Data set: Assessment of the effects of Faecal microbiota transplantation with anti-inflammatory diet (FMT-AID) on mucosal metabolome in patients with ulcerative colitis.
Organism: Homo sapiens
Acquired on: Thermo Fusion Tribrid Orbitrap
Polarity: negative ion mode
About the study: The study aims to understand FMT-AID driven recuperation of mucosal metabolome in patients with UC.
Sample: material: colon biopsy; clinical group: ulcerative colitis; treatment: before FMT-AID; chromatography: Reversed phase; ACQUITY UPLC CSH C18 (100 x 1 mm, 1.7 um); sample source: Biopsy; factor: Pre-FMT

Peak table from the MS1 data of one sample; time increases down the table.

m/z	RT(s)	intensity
359.0038	155	7.9e3
177.0210	155	7.3e3
289.1237	157	1.6e4
326.9720	157	8.8e3
321.0154	159	3.4e4
204.9667	159	1.4e4
276.0176	159	1.2e4
370.9969	159	1.2e4
164.9570	161	5.3e4
226.9181	161	3.6e4
157.9009	161	2.6e4
191.9463	161	2.2e4
554.1236	161	2.1e4
486.0843	161	1.6e4
278.0182	161	1.4e4
389.0029	161	1.3e4
166.9243	161	9.0e3
150.0262	161	8.4e3
470.0588	161	8.1e3
342.9972	161	7.2e3
259.9339	161	6.9e3
418.0970	162	9.8e4
391.0161	162	3.6e4
129.9756	162	2.9e4
662.1023	162	1.5e4
189.0213	162	1.4e4
95.0249	162	8.6e3
242.1763	162	8.0e3
238.9969	162	7.5e3
110.9756	162	7.3e3
98.9557	164	4.2e4
146.9611	164	3.3e4
186.9295	164	2.6e4
226.9276	164	1.8e4
73.9704	164	1.0e4
540.0542	164	9.3e3
157.0869	164	8.7e3
196.8850	164	8.5e3
97.9593	164	7.3e3
105.0171	166	3.5e4
